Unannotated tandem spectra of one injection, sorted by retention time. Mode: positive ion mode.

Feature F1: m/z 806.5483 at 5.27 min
184.073   27
222.089   1
341.127   1
424.210   1
537.342   3
541.488   1
550.349   2
564.376   1
569.331   1
606.412   2
621.435   2
649.434   1
650.439   3
653.428   1
660.464   2
661.468   30
662.483   2
665.470   3
689.479   1
690.471   2
693.454   2
706.469   3
723.553   2
724.547   8
724.587   1
748.551   4
760.545   3
806.557   100

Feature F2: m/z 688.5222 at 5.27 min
163.113   10
184.072   50
185.080   3
219.173   23
236.243   6
632.336   28
688.524   100

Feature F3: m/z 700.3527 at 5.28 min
184.073   100

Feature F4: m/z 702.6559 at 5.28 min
86.098   2
125.001   4
184.074   100
185.077   24
684.552   5
700.338   4

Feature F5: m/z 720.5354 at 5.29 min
86.101   1
184.073   2
185.072   1
262.280   2
280.267   1
418.208   1
461.790   3
500.489   13
518.490   12
650.419   1
654.431   1
680.436   4
690.991   6
691.019   2
695.482   1
720.534   100

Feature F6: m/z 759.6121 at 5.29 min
86.095   1
184.073   34
185.079   1
576.498   2
618.457   1
683.541   2
700.490   4
701.558   100

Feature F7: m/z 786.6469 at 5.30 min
71.077   1
86.099   5
184.074   21
185.075   1
198.088   5
350.171   2
350.206   1
715.551   2
715.575   3
727.428   2
728.495   1
728.522   5
768.564   1
784.007   1
784.133   2
784.182   1
786.648   100

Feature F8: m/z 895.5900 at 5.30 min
184.073   24
699.340   1
701.556   100
895.585   15

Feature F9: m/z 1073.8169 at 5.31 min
540.479   7
664.458   13
664.512   3
720.518   5
723.495   1
723.538   100
724.545   2
1070.790   6
1073.815   75

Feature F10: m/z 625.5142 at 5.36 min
105.069   2
116.968   2
119.087   1
147.114   1
195.035   28
195.077   1
203.177   3
237.085   1
239.114   2
287.136   2
339.292   8
431.343   1
621.348   3
625.519   100

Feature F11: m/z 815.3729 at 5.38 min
116.968   6
134.981   1
184.073   10
195.036   55
196.006   1
232.987   1
324.906   3
362.170   1
389.176   1
427.016   24
603.030   39
603.068   1
609.212   1
609.266   2
609.291   1
621.043   47
621.349   15
705.515   2
778.530   1
797.059   31
797.126   1
812.813   1
815.370   100

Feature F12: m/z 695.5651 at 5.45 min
86.113   1
184.072   1
482.492   4
506.499   1
512.499   14
580.542   21
636.492   29
636.532   2
695.566   100

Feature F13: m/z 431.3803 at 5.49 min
116.969   20
134.978   7
150.097   2
151.080   2
152.993   2
163.118   3
164.113   4
165.095   7
166.091   1
166.099   5
167.072   3
167.096   4
177.089   3
177.134   2
178.096   1
184.074   2
189.087   1
195.036   76
203.136   1
205.119   1
206.124   1
207.105   1
220.152   2
234.161   2
237.084   100
237.122   1
361.299   2
431.381   100

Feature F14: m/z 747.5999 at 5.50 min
86.104   1
125.001   2
184.073   58
491.370   1
689.559   35
729.585   3
730.542   1
747.598   100

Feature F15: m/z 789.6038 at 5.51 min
184.073   24
185.076   2
594.491   2
595.485   1
729.217   1
730.479   1
730.538   8
730.587   1
731.543   100
752.517   2

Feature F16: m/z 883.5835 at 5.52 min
125.002   1
184.073   26
283.026   1
671.545   4
687.365   2
689.561   100
700.280   2
752.507   2
777.472   2
786.525   5
824.581   4
883.586   33

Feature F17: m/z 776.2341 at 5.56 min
147.067   2
184.074   8
185.075   1
207.033   2
221.089   1
223.065   4
266.997   5
281.052   14
297.082   5
341.019   12
355.070   30
371.101   35
389.107   1
389.117   1
415.043   2
429.088   17
445.123   19
502.347   1
503.110   12
519.140   6
593.454   3
717.461   7
730.540   16
730.578   3
741.198   13
746.047   1
752.507   2
776.234   100

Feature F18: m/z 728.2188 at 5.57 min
124.998   3
184.074   100
185.078   7

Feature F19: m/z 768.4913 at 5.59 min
162.956   3
184.075   11
310.310   5
547.466   3
569.463   1
693.418   1
709.423   13
709.475   1
750.551   1
768.496   100

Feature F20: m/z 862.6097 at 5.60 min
184.073   13
264.269   1
502.500   2
520.507   8
526.325   1
585.538   1
765.554   1
777.515   1
802.531   3
804.555   100
844.616   5
862.607   28

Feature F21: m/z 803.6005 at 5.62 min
184.073   7
203.143   2
204.146   2
219.175   100
220.178   80
221.181   20
619.470   2
620.473   11
730.472   4
744.467   12
785.528   1
786.534   30
801.005   2

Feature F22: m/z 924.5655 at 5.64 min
184.073   11
730.539   100
924.561   27

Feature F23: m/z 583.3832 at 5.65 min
195.036   12
195.053   3
203.140   3
219.174   100
297.126   5
371.054   5
389.059   4
583.388   54

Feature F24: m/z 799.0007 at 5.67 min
125.001   7
166.060   3
184.074   100
780.541   10
780.566   7

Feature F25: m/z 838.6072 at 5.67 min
184.074   18
502.337   2
578.521   6
584.318   1
778.109   2
778.518   3
780.558   100
838.609   17

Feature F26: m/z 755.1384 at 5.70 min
184.072   100
502.332   24

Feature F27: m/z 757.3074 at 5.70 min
86.096   2
125.000   6
184.073   100
185.075   9
494.334   3
754.140   2
754.169   3
755.141   3
755.177   2

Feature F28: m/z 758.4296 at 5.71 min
125.001   4
184.073   100
185.077   24
186.076   9
756.160   5

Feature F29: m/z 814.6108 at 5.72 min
184.073   15
609.494   2
631.469   10
755.462   10
756.553   100

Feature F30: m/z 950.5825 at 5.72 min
184.073   12
756.554   100
950.582   27

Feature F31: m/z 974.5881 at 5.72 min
184.073   11
756.549   3
756.581   1
780.556   100
974.590   22

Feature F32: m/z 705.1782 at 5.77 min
86.098   2
125.000   6
184.074   100
185.076   19
186.080   1
686.568   3

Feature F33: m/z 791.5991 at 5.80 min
124.999   1
184.074   33
185.076   1
186.082   2
782.559   1
791.608   100

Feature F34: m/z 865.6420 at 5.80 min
86.098   3
184.072   16
185.076   2
198.087   1
264.273   2
265.275   1
521.512   5
522.518   5
523.506   2
605.556   1
794.563   5
806.536   1
806.569   7
807.575   100
847.632   6
847.656   2
865.640   63

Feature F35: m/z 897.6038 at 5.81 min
184.074   23
703.575   100
897.607   13

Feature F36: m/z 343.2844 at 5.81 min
56.056   2
57.072   2
60.085   3
71.092   3
82.068   12
86.100   10
109.105   3
125.000   21
166.064   3
184.072   100
184.096   2
236.240   17
256.262   8
264.268   69
264.282   20
343.286   18

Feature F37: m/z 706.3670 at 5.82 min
86.101   2
125.001   5
166.063   1
184.073   100
185.077   36
186.033   1
186.078   22
187.082   4
265.275   5
687.562   7
703.403   4
704.342   2
704.582   3

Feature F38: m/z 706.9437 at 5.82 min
86.099   2
125.000   4
184.074   100
185.077   44
186.078   36
187.081   6
688.572   4
704.344   2

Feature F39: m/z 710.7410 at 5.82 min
86.100   7
184.074   37
185.078   19
186.071   12
497.509   13
521.519   9
527.519   34
651.518   100

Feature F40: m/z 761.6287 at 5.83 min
125.001   1
184.073   26
185.076   2
701.336   2
703.576   100
703.634   4

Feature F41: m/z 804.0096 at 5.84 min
86.100   1
125.002   2
146.983   1
184.073   100
185.079   4
219.173   3
220.176   2
444.220   5
445.229   8
599.496   3
620.486   18
621.472   5
744.471   21
745.556   64
745.593   3
783.569   8
801.531   17

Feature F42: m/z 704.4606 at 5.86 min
86.098   2
125.000   4
184.074   100
185.076   19
686.567   4
702.350   3

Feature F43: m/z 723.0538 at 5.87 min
86.095   1
121.102   1
184.077   4
281.261   2
463.295   2
502.497   10
503.505   5
503.545   1
520.508   8
521.511   6
653.508   1
682.445   4
683.423   1
693.024   1
693.509   7
723.054   100

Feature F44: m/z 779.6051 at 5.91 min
86.100   1
125.000   1
146.982   1
184.073   30
186.077   1
574.492   2
595.477   2
596.472   10
719.478   1
720.468   11
761.589   1
768.569   1
777.060   1
779.604   100

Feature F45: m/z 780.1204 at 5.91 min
184.072   100
186.079   5
444.234   2
596.479   11

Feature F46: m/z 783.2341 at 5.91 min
86.099   3
125.001   6
184.073   100
185.076   3
502.325   3
780.094   2
781.085   2

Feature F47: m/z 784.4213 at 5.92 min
125.000   5
184.074   100
185.077   27
186.078   9
782.108   2
784.432   2

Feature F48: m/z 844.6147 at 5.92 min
59.066   1
184.074   11
185.075   1
264.269   14
408.214   2
502.334   2
502.499   6
502.525   3
504.503   2
504.511   1
520.509   7
661.408   3
682.563   2
785.447   21
786.588   3
841.924   1
844.614   100

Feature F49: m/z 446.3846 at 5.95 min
83.094   71
165.088   94
308.303   26
324.987   18
342.057   54
400.369   59
404.362   20
418.373   100
428.363   81
428.400   61
429.369   61

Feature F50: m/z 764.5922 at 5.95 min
125.000   1
184.073   39
337.276   9
526.329   1
579.534   3
623.504   100
706.538   18
744.551   1
762.087   1
762.131   1

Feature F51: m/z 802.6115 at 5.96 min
184.073   33
185.076   2
219.172   7
220.176   3
500.318   2
529.518   1
597.502   3
619.466   18
619.498   2
619.527   2
709.458   2
743.463   15
743.497   4
743.528   2
744.502   1
744.555   100
744.607   1
744.656   3
772.515   2
793.567   4

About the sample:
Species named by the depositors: Homo sapiens/Rattus norvegicus
Sample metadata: method: QTOF positive mode
Data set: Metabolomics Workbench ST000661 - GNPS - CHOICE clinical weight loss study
